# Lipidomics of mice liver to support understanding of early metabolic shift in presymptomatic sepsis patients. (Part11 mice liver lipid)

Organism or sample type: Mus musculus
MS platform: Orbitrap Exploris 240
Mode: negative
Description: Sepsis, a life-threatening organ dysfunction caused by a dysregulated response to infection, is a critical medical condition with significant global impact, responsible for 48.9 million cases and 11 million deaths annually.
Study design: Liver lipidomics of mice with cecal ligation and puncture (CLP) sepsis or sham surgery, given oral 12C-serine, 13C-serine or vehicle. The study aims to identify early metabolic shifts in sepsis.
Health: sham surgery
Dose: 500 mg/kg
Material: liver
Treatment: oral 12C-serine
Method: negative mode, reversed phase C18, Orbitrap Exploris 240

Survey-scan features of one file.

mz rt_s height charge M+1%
915.190 285 1.2e5 - -
227.493 285 1.2e5 - -
700.805 285 1.1e5 - -
828.197 285 1.0e5 - -
849.085 285 8.8e4 - -
322.887 285 8.2e4 - -
224.027 286 3.9e5 - -
917.167 286 3.2e5 1 79
845.164 286 3.1e5 1 80
942.147 286 2.4e5 1 82
576.863 286 1.9e5 - -
297.047 286 1.8e5 - -
316.887 286 1.0e5 - -
966.188 286 9.4e4 - -
446.845 286 8.4e4 - -
888.051 286 3.7e5 - -
907.059 286 3.0e5 - -
906.062 286 2.3e5 - -
926.141 286 2.1e5 - -
943.068 286 1.8e5 - -
909.058 286 1.3e5 1 70
259.934 287 8.8e4 - -
289.938 287 7.6e4 - -
618.477 288 2.7e5 1 39
857.518 288 2.3e5 1 49
822.529 288 1.8e5 1 50
887.505 290 1.1e5 1 50
695.130 291 9.2e4 1 58
407.295 292 8.2e4 - -
743.486 293 1.1e5 1 49
914.009 294 3.2e5 1 89
924.037 294 1.9e5 1 91
905.980 294 1.4e5 - -
361.889 294 6.8e4 - -
877.115 294 1.6e5 1 74
806.134 294 7.3e4 1 66
779.116 295 1.2e5 1 73
857.130 295 1.2e5 1 61
919.004 296 7.4e4 - -
249.978 299 3.2e5 - -
